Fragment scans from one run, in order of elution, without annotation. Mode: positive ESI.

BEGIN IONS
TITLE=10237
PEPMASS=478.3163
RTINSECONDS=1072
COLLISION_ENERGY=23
62.015 768
129.089 733
300.321 999
409.680 959
END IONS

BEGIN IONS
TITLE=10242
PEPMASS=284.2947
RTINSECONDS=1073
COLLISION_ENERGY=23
284.295 999
END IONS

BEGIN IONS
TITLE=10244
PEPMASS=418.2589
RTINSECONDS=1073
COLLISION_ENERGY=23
53.926 985
151.841 883
172.940 999
196.779 955
286.338 889
END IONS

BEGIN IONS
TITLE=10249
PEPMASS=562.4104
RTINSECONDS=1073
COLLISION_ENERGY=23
68.913 729
69.911 849
132.890 788
182.867 715
277.774 713
325.738 745
466.498 829
471.394 999
508.564 710
527.357 679
END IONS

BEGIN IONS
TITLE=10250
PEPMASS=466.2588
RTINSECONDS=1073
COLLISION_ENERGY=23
107.966 470
158.974 267
178.810 267
215.155 267
381.166 999
394.067 259
END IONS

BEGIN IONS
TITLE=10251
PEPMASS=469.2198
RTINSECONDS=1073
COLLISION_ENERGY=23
101.011 30
151.893 26
246.943 31
344.891 29
469.219 999
END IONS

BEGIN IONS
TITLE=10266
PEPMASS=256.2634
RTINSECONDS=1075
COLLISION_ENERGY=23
256.185 8
256.263 999
END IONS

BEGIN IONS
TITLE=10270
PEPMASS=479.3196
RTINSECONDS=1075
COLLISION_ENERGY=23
75.101 766
88.973 769
168.124 999
368.685 738
416.135 880
END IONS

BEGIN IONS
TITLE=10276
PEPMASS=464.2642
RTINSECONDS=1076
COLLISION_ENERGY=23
144.882 771
194.977 786
281.334 999
321.240 805
END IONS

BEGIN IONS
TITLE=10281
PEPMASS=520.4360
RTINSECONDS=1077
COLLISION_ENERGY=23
77.015 965
85.995 928
86.926 999
150.117 858
217.765 821
302.907 841
340.336 879
355.221 916
426.946 949
471.686 901
END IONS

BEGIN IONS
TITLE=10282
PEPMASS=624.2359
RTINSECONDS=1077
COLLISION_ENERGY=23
121.855 528
134.824 601
237.819 586
295.104 999
363.179 533
END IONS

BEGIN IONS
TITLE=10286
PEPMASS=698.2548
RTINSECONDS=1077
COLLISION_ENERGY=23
102.128 999
221.084 240
239.095 281
295.103 447
369.122 380
397.330 228
481.425 324
509.457 595
537.488 381
642.807 200
END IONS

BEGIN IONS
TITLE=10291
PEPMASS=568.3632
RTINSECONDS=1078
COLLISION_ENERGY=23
65.068 209
268.150 230
396.938 230
402.752 218
483.272 999
END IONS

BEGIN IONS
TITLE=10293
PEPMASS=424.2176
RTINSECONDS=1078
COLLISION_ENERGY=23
71.908 30
368.081 28
399.054 30
424.217 999
END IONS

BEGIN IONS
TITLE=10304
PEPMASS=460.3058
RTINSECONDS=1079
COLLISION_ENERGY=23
81.961 708
82.945 999
93.075 788
211.052 792
260.181 845
END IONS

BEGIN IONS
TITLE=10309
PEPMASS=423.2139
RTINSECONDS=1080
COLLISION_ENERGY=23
89.060 22
101.941 9
133.086 17
141.066 8
384.686 8
423.214 999
END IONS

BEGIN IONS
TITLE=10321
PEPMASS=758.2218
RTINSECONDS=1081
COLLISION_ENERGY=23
221.085 216
225.043 143
239.095 216
281.051 344
299.062 999
355.070 391
359.029 296
415.037 420
429.088 603
503.106 544
END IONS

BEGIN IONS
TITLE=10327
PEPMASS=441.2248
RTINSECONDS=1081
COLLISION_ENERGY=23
441.191 49
441.224 999
441.298 51
END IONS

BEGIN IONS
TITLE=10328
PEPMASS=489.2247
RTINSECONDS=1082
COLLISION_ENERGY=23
93.123 6
135.011 7
308.078 6
377.187 10
433.252 17
489.225 999
END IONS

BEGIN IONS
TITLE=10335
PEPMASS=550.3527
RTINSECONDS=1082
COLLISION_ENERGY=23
67.897 999
85.908 749
180.921 871
193.801 845
END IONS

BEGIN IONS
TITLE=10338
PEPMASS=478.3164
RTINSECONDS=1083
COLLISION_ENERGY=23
69.098 999
79.986 910
146.938 909
201.070 897
244.134 948
271.190 959
291.925 840
438.967 930
END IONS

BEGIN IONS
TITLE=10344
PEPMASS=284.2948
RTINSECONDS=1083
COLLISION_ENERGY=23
284.295 999
END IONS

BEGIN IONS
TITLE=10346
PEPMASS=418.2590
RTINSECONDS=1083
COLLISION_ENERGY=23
60.047 770
69.907 824
91.884 814
116.981 856
198.891 973
251.892 818
418.257 999
END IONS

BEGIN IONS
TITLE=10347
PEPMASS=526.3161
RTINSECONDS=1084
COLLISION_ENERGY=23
80.068 75
89.060 122
107.967 194
228.999 87
327.201 249
441.224 999
503.942 98
END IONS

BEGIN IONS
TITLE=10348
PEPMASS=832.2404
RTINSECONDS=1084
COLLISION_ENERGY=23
221.085 124
239.096 135
281.052 178
299.061 364
355.070 999
359.031 64
414.418 71
415.039 125
429.090 151
503.106 88
END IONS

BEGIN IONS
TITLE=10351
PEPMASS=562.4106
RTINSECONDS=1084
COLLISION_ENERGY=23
60.077 977
70.021 999
78.003 927
104.900 924
268.723 991
END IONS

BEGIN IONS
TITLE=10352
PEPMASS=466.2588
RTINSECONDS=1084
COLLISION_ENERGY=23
61.034 850
82.894 767
83.111 798
107.967 908
126.906 748
144.982 813
162.076 868
237.838 889
381.167 999
448.445 825
END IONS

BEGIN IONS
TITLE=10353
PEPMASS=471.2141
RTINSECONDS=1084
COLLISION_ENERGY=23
77.096 23
87.105 24
106.142 23
254.278 23
443.926 25
471.214 999
END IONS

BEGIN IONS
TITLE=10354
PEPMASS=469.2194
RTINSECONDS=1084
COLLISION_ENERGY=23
133.137 23
258.916 23
346.992 27
461.915 25
469.220 999
END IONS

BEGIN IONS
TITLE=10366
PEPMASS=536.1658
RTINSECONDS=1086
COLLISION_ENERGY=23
59.892 201
96.055 236
219.114 222
261.850 230
281.051 309
299.061 999
449.464 243
END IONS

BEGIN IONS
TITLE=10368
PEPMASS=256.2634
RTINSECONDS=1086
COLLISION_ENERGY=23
256.263 999
END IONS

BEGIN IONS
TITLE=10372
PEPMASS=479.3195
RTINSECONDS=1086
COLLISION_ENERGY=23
123.047 930
163.008 863
175.930 929
199.846 999
216.897 929
END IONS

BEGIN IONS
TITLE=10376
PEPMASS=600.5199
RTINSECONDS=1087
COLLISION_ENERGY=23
79.973 892
82.025 999
149.924 839
234.235 952
244.067 869
271.278 931
350.023 880
365.966 886
377.065 898
431.962 835
END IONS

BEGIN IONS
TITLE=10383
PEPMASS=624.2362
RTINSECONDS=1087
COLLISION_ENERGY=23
71.017 639
203.070 500
218.144 564
224.171 544
239.095 999
460.424 649
535.862 573
END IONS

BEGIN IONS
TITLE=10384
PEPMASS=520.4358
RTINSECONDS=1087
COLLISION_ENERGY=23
102.038 901
117.016 834
128.856 999
201.069 952
259.112 884
359.963 994
END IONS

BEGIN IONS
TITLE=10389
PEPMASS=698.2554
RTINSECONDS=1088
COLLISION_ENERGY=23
102.128 999
221.086 130
239.095 238
295.102 248
369.122 210
397.329 139
453.393 173
481.424 164
509.457 296
537.488 196
END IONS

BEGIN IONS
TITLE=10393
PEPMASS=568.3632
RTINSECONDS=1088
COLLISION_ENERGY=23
164.943 168
174.075 168
175.910 169
202.940 180
446.980 198
483.272 999
501.027 175
533.587 207
557.346 194
END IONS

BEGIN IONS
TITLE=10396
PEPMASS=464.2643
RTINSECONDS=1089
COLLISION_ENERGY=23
60.004 943
78.918 814
92.865 831
96.107 999
345.205 868
END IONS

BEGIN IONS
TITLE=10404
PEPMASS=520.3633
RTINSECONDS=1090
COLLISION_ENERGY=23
63.970 855
119.996 863
166.982 860
176.131 955
270.833 845
515.110 999
END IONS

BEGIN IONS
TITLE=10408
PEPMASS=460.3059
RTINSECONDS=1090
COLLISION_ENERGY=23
71.001 841
82.945 999
295.008 855
388.005 894
398.729 912
END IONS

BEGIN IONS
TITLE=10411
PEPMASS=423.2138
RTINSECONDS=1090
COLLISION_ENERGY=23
51.972 8
89.060 16
96.966 8
97.115 9
133.086 15
140.069 11
274.713 10
423.214 999
END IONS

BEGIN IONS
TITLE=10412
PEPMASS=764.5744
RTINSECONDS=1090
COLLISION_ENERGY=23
91.904 43
94.901 41
102.128 999
103.136 48
279.348 39
490.742 53
517.911 42
551.408 41
607.389 97
663.450 215
END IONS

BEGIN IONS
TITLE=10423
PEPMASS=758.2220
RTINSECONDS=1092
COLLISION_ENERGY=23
221.085 180
239.095 182
281.051 468
299.061 999
341.019 142
355.069 476
359.029 444
415.037 469
429.089 677
503.108 565
END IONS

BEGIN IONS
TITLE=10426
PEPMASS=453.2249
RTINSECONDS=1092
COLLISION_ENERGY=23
71.086 38
81.070 85
127.111 40
155.143 36
297.354 27
453.225 999
END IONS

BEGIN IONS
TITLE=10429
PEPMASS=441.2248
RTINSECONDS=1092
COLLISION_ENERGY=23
441.225 999
441.298 55
END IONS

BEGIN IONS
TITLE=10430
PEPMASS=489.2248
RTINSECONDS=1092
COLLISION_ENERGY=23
67.008 7
83.026 7
377.188 11
433.250 12
489.225 999
END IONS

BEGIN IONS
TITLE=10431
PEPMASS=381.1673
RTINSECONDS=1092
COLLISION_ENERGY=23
380.352 17
381.167 999
381.298 52
381.356 15
END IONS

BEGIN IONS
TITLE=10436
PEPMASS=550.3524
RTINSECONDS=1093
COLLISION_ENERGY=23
58.225 888
62.906 963
63.758 921
77.155 758
114.418 889
128.374 999
255.629 845
276.657 825
END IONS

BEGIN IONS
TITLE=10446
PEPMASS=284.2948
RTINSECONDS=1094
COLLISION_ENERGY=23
284.295 999
END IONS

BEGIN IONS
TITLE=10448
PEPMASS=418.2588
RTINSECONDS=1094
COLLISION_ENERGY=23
92.120 424
97.940 489
97.992 456
155.076 474
163.836 418
176.796 578
315.894 514
418.259 999
END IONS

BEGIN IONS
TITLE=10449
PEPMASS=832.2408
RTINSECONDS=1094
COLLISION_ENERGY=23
221.084 103
239.095 100
281.052 167
297.262 73
299.062 303
355.070 999
355.096 89
429.089 122
489.052 81
503.109 144
END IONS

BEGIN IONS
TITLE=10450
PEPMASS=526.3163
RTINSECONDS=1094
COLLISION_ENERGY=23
83.974 99
107.967 206
185.201 80
254.317 82
255.840 81
327.201 216
441.225 999
END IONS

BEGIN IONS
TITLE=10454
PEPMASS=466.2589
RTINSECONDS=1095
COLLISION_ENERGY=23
56.875 831
71.256 899
99.243 842
107.967 999
111.575 813
156.849 888
176.632 881
201.741 778
283.907 786
340.549 965
END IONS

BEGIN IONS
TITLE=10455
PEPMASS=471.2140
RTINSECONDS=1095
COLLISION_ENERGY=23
60.030 21
123.107 21
158.097 22
405.319 23
471.214 999
END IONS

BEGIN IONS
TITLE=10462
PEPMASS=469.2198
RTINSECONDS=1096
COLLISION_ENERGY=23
96.997 25
108.024 26
193.064 27
235.844 26
350.033 27
367.772 26
383.443 33
407.464 28
469.220 999
END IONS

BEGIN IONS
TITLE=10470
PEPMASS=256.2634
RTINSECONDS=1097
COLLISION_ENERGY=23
256.186 8
256.263 999
END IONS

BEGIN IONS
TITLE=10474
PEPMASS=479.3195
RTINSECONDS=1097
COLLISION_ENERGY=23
167.970 858
348.417 882
368.115 674
406.775 999
END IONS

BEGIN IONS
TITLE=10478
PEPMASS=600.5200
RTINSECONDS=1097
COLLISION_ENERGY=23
65.092 764
95.865 762
178.000 741
203.991 870
233.275 999
355.408 875
454.904 886
490.497 930
END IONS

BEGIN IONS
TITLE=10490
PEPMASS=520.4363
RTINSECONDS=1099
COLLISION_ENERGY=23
98.013 901
147.038 999
207.026 996
219.070 879
366.021 884
451.233 942
END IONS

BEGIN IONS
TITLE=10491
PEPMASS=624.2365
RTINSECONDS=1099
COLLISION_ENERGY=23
89.887 651
101.050 650
129.921 674
225.044 875
254.924 805
295.103 999
298.784 699
318.727 662
END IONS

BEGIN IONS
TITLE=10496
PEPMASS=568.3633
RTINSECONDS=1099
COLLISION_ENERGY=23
135.989 160
332.222 191
405.418 191
405.799 216
408.326 172
483.270 999
END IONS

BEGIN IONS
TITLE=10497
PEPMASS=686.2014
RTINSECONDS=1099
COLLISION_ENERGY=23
221.085 119
355.070 338
356.070 160
357.068 399
359.028 226
361.026 209
429.089 451
430.090 330
431.086 999
686.205 168
END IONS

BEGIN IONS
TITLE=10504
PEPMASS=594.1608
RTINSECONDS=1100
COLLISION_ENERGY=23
102.105 450
184.230 481
186.930 513
374.214 550
577.133 999
END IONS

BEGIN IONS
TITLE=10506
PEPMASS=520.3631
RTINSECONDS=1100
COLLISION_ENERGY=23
58.903 774
62.072 759
95.119 881
199.195 798
236.257 750
253.006 999
351.264 796
405.144 873
409.915 745
END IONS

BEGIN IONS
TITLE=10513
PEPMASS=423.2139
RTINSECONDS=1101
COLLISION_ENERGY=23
72.988 10
89.060 17
133.086 19
230.793 10
256.306 8
305.311 9
363.789 11
423.214 999
END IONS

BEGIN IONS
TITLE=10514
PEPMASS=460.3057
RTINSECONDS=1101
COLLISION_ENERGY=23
52.909 432
54.008 459
61.074 460
82.945 999
112.928 485
126.901 455
205.978 479
370.981 442
393.847 479
436.039 454
END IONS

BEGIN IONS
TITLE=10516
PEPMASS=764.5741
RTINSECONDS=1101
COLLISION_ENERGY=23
102.128 999
127.846 59
227.838 61
283.884 53
399.391 49
607.393 166
663.452 136
END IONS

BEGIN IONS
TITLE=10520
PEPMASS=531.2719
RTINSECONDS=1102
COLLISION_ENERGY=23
201.070 31
241.267 34
365.685 31
531.271 999
END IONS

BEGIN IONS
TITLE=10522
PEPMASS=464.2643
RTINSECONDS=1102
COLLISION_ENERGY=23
53.757 927
55.213 879
62.149 873
66.737 845
87.462 925
100.191 885
104.840 999
106.968 973
191.684 933
224.694 902
END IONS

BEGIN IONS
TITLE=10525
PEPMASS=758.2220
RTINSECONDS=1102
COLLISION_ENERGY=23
149.045 152
221.085 215
239.095 225
281.051 356
299.062 999
355.070 444
359.028 474
415.037 523
429.089 733
503.108 657
END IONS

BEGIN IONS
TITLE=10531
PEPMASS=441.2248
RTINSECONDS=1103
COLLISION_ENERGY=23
441.191 48
441.224 999
441.298 60
END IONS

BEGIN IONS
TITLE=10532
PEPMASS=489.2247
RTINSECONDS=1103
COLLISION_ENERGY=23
64.947 7
89.054 6
112.067 6
142.966 6
199.901 6
377.189 7
429.450 7
430.517 6
433.251 13
489.225 999
END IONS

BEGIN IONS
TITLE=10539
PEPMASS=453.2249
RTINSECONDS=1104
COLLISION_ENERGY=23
54.981 30
81.070 64
85.101 32
95.085 41
109.101 30
127.112 56
155.143 31
183.174 33
247.209 32
453.224 999
END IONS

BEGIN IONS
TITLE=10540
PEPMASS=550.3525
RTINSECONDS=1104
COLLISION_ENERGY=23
63.543 966
64.855 802
67.325 785
67.543 825
69.430 982
75.806 865
78.797 999
204.793 834
290.619 951
309.648 827
END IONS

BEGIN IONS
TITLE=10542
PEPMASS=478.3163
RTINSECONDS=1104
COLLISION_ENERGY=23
80.886 990
102.033 854
116.004 994
412.997 999
END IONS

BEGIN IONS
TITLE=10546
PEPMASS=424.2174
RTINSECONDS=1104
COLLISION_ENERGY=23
51.351 35
58.449 35
61.268 35
81.632 37
85.595 38
91.419 36
94.613 38
142.374 35
309.546 40
424.217 999
END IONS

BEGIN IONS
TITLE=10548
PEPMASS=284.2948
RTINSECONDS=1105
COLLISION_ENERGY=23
284.295 999
END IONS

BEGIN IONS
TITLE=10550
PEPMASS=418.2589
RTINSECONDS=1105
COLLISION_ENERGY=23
100.881 897
108.084 857
292.063 925
404.460 921
418.258 999
END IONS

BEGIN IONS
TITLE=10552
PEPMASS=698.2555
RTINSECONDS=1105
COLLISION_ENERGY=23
102.128 999
152.886 203
221.085 373
239.094 301
295.103 622
365.255 190
369.122 404
390.853 193
509.455 369
537.487 239
END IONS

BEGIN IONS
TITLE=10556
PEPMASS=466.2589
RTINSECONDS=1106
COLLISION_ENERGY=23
62.963 624
90.881 607
107.967 910
200.065 660
256.150 546
314.775 526
372.374 553
381.170 999
END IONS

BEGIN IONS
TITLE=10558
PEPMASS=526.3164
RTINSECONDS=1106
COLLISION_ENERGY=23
83.050 105
89.060 105
107.967 235
136.089 95
227.848 116
279.933 97
327.201 197
441.225 999
489.215 107
497.356 103
END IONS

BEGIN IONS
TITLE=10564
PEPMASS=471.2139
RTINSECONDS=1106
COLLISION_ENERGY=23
155.813 22
168.892 22
168.915 24
212.923 24
344.337 26
471.214 999
END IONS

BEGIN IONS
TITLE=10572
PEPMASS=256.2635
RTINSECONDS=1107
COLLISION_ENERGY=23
256.186 8
256.263 999
END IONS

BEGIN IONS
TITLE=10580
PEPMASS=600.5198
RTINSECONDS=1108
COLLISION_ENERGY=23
72.934 808
117.005 907
239.965 804
250.270 842
468.264 999
548.311 927
END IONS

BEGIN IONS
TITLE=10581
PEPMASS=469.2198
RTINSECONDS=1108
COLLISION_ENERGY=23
55.009 20
55.041 21
327.005 31
469.219 999
END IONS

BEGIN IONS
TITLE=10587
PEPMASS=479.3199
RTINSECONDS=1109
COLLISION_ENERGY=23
74.059 807
90.098 784
105.935 785
387.299 786
421.423 842
433.319 999
END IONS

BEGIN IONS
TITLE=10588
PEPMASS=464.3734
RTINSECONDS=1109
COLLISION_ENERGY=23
54.004 726
71.962 750
111.089 999
167.838 861
183.075 697
197.902 708
405.746 766
END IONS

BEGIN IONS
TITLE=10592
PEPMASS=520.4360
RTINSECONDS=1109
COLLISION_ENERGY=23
71.005 699
149.990 888
158.863 773
284.911 999
367.027 885
370.059 739
417.379 778
END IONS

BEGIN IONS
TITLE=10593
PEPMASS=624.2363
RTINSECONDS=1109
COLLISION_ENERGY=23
68.072 706
181.988 727
221.084 851
295.102 999
330.401 795
399.117 716
410.375 743
413.898 902
418.928 811
525.777 847
END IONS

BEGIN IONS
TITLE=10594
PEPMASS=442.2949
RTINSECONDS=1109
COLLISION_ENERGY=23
199.813 162
273.980 157
334.329 157
442.294 999
END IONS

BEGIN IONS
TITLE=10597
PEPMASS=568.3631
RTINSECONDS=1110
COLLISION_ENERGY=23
73.101 211
79.085 226
82.110 266
87.881 219
101.084 243
125.927 208
267.030 235
483.271 999
END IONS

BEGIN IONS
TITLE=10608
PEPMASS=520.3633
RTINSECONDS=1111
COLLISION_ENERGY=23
125.925 797
218.106 878
240.083 755
240.911 804
263.836 803
410.797 826
419.367 999
448.850 955
END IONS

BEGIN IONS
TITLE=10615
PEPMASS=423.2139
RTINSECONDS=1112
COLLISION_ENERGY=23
55.976 10
61.921 9
89.060 21
133.086 14
303.868 11
305.125 10
411.323 10
423.214 999
END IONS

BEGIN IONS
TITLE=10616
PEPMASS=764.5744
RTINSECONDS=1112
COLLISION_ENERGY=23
102.128 999
348.185 44
444.488 45
607.394 116
608.396 57
663.452 214
696.505 39
END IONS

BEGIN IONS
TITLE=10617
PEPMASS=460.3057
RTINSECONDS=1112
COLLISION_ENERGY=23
58.068 725
94.959 754
173.117 741
216.016 999
274.162 856
411.003 898
END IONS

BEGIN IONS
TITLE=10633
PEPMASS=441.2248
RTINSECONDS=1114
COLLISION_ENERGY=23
441.191 47
441.224 999
441.298 54
END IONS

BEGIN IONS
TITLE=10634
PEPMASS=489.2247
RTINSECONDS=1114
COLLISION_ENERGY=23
69.904 7
231.162 6
256.752 6
398.181 6
433.249 17
489.224 999
END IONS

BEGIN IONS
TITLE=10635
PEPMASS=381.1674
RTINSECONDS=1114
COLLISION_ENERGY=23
380.352 16
381.167 999
381.299 52
381.355 19
END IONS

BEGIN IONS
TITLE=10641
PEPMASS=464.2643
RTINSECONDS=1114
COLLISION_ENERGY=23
55.897 909
65.015 971
105.133 965
126.040 888
191.026 941
306.288 985
314.724 949
315.284 967
328.723 999
361.110 978
END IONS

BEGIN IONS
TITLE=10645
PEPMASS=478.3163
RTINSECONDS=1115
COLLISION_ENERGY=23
168.028 739
236.862 896
237.973 889
268.933 884
350.964 845
386.089 999
END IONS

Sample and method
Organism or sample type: Homo sapiens
Instrument: Thermo Orbitrap Exploris 240
Material: cultured fibroblast cells
Strain: HFF-hTERT fibroblasts
Time: 48 hours post infection
Treatment: HCMV infection (TB40/E-GFP)
Run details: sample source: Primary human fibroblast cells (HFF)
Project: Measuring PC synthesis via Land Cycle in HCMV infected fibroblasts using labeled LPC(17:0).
